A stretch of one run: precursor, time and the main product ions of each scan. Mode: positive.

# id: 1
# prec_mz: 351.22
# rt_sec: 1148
191.124 | 2
273.275 | 2
277.176 | 3
287.059 | 10
289.324 | 3
291.119 | 7
295.005 | 3
305.076 | 17
307.266 | 5
309.232 | 4
315.081 | 17
323.236 | 5
333.084 | 100
334.146 | 8

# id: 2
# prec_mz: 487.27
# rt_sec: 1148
359.325 | 5
360.249 | 4
407.246 | 5
425.163 | 5
433.274 | 6
441.135 | 12
442.110 | 5
443.210 | 10
451.229 | 23
454.953 | 4
457.314 | 4
468.444 | 6
469.184 | 100
470.077 | 9

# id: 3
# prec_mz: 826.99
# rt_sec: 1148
511.057 | 20
575.983 | 17
622.132 | 27
683.148 | 23
699.304 | 18
745.968 | 25
747.221 | 47
768.217 | 22
790.316 | 18
790.938 | 30
808.131 | 100
808.785 | 44
809.325 | 71
818.327 | 23

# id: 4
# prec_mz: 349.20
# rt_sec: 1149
249.139 | 3
267.171 | 3
269.223 | 3
271.033 | 3
285.042 | 6
287.143 | 3
289.040 | 8
295.016 | 5
303.156 | 17
313.167 | 16
321.132 | 4
330.179 | 3
331.056 | 100
332.146 | 4

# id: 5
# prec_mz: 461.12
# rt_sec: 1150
293.057 | 21
315.105 | 5
333.148 | 14
397.127 | 8
400.236 | 4
403.086 | 6
407.202 | 5
415.114 | 15
417.217 | 8
424.164 | 5
425.085 | 22
442.156 | 33
443.110 | 100
444.082 | 5

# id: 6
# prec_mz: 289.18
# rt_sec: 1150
151.137 | 5
187.040 | 4
201.126 | 6
217.144 | 5
227.148 | 5
229.237 | 15
231.174 | 6
233.016 | 4
243.072 | 21
246.136 | 4
247.106 | 10
253.124 | 7
261.225 | 7
271.082 | 100

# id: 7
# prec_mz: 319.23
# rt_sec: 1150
241.215 | 4
245.106 | 4
255.217 | 4
257.067 | 3
259.168 | 9
261.067 | 3
265.285 | 4
273.106 | 22
275.033 | 3
283.219 | 19
286.922 | 3
291.002 | 5
301.149 | 100
302.121 | 6

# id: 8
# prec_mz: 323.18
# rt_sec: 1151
160.994 | 3
205.137 | 3
229.093 | 3
249.166 | 4
259.157 | 3
263.098 | 11
269.190 | 3
277.110 | 17
279.010 | 4
287.092 | 15
291.114 | 5
295.169 | 4
305.096 | 100
306.029 | 5

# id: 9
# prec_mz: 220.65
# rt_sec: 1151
161.172 | 21
162.092 | 9
165.118 | 14
174.149 | 11
175.061 | 21
176.057 | 11
177.137 | 23
178.039 | 25
178.971 | 16
192.054 | 18
193.137 | 15
201.987 | 72
203.039 | 100
204.050 | 21

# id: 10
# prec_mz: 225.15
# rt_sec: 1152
123.076 | 8
133.101 | 4
165.113 | 13
165.896 | 6
169.174 | 5
179.118 | 15
180.091 | 8
183.039 | 19
189.096 | 16
192.992 | 7
197.125 | 18
207.053 | 100
207.986 | 14
210.191 | 14

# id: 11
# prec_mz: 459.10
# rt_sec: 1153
277.044 | 9
283.251 | 11
295.213 | 7
313.179 | 8
331.191 | 6
395.100 | 17
397.052 | 5
399.117 | 11
413.148 | 24
414.352 | 5
415.300 | 9
423.138 | 26
440.158 | 26
441.124 | 100

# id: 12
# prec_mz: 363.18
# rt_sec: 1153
275.147 | 3
299.163 | 6
301.270 | 4
303.148 | 5
317.078 | 13
318.283 | 6
319.202 | 4
326.322 | 3
327.158 | 14
331.193 | 4
335.162 | 4
344.205 | 14
345.116 | 100
346.152 | 6

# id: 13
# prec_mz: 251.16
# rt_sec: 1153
163.064 | 5
165.129 | 4
177.022 | 5
191.116 | 6
192.971 | 5
195.134 | 3
205.057 | 15
207.079 | 5
209.147 | 11
215.162 | 6
219.092 | 5
223.107 | 7
233.033 | 100
234.132 | 6

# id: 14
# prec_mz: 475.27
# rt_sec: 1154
301.339 | 5
329.207 | 10
348.149 | 8
385.048 | 3
411.164 | 7
413.197 | 5
421.256 | 6
429.122 | 15
430.169 | 5
431.089 | 5
439.266 | 23
456.125 | 10
457.084 | 100
457.717 | 13

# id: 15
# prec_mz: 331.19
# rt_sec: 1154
255.296 | 4
257.237 | 4
267.277 | 6
269.240 | 4
271.157 | 8
275.130 | 5
285.180 | 24
287.110 | 6
289.041 | 5
295.055 | 11
299.192 | 4
303.202 | 9
313.118 | 100
314.161 | 4

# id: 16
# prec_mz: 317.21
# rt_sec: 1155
189.090 | 10
213.264 | 4
229.205 | 4
235.099 | 4
243.025 | 7
253.227 | 7
256.993 | 7
271.207 | 21
273.183 | 5
275.119 | 6
281.178 | 14
285.083 | 8
289.257 | 6
299.114 | 100

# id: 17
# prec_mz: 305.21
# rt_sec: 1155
191.147 | 3
231.173 | 3
241.239 | 5
243.154 | 4
245.202 | 11
247.045 | 4
251.027 | 3
259.050 | 17
261.150 | 5
263.175 | 6
269.101 | 17
277.208 | 9
287.037 | 100
288.247 | 5

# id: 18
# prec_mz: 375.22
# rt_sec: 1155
248.018 | 6
311.214 | 10
312.111 | 6
313.030 | 6
315.111 | 6
319.214 | 4
320.930 | 4
328.117 | 7
329.121 | 8
331.173 | 6
339.058 | 11
356.168 | 13
357.097 | 100
358.065 | 5

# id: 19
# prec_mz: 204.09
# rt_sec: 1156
125.935 | 61
138.053 | 12
144.016 | 5
145.067 | 2
148.018 | 2
158.022 | 2
159.092 | 2
160.030 | 2
161.988 | 4
163.046 | 3
167.953 | 38
176.091 | 9
185.973 | 100
186.977 | 4

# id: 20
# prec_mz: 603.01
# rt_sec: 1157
283.121 | 6
331.112 | 6
438.502 | 8
475.150 | 10
541.157 | 6
548.977 | 12
557.117 | 15
558.054 | 10
559.342 | 11
566.066 | 6
566.896 | 54
584.208 | 46
585.000 | 100
585.973 | 8

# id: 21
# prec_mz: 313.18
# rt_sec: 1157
229.209 | 5
235.187 | 4
249.229 | 5
253.150 | 8
255.256 | 5
257.075 | 6
267.128 | 15
269.057 | 11
270.091 | 6
271.037 | 8
277.071 | 14
281.062 | 8
285.059 | 8
295.120 | 100

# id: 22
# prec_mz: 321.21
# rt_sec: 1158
223.142 | 3
241.092 | 3
243.109 | 4
257.121 | 7
259.214 | 4
261.099 | 6
267.193 | 3
275.145 | 14
277.172 | 7
279.190 | 4
285.114 | 19
293.115 | 7
303.072 | 100
304.059 | 5

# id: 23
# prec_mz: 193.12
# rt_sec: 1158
56.962 | 9
109.013 | 9
118.997 | 2
133.016 | 2
135.156 | 2
136.996 | 100
147.020 | 8
149.146 | 2
151.012 | 8
151.960 | 2
165.004 | 5
171.793 | 2
174.993 | 18
175.834 | 2

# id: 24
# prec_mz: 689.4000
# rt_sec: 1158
305.223 | 7
389.947 | 6
431.447 | 8
457.217 | 13
561.117 | 17
591.700 | 7
625.784 | 11
629.381 | 13
643.171 | 8
645.127 | 12
653.087 | 25
654.123 | 10
670.224 | 11
671.080 | 100

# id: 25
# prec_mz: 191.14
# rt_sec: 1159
80.885 | 37
95.039 | 10
106.937 | 21
111.068 | 12
120.996 | 100
131.082 | 22
132.990 | 61
134.935 | 32
145.075 | 13
147.008 | 18
148.971 | 34
149.840 | 46
162.988 | 40
173.049 | 79

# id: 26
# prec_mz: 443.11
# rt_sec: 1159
315.167 | 8
316.071 | 6
355.148 | 8
379.178 | 8
381.214 | 7
397.197 | 30
398.225 | 12
399.185 | 8
400.453 | 6
406.269 | 6
407.196 | 19
415.058 | 6
424.143 | 26
425.075 | 100

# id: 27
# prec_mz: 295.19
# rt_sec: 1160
209.206 | 3
221.160 | 6
235.071 | 10
237.006 | 4
241.086 | 4
249.085 | 14
249.954 | 4
250.970 | 4
253.024 | 6
259.148 | 11
267.091 | 6
277.107 | 100
278.112 | 4
280.228 | 3

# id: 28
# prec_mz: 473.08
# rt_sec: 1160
249.020 | 9
297.002 | 6
315.161 | 20
327.043 | 10
345.183 | 7
409.188 | 9
419.299 | 7
427.165 | 27
428.276 | 6
436.116 | 6
437.046 | 24
445.375 | 6
454.217 | 34
455.093 | 100

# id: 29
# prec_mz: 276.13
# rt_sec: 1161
173.016 | 5
174.168 | 7
205.138 | 5
215.244 | 5
216.112 | 9
217.057 | 6
229.970 | 28
234.130 | 10
239.970 | 12
244.081 | 9
248.301 | 8
257.160 | 8
258.073 | 100
261.268 | 5

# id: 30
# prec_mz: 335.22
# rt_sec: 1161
207.161 | 3
229.202 | 3
234.959 | 3
271.121 | 5
273.212 | 4
275.156 | 6
277.177 | 4
289.005 | 19
291.155 | 4
299.084 | 23
303.114 | 3
307.266 | 5
317.094 | 100
318.157 | 5

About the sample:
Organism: Spheciospongia vesparium
Instrument: 7T LTQ FT Ultra, Thermo Fisher Scientific
Method: reverse phase LC, positive ESI, FT-ICR
Treatment: inhalant reef water
Material: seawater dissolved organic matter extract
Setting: near-shore hard bottom reef
Project: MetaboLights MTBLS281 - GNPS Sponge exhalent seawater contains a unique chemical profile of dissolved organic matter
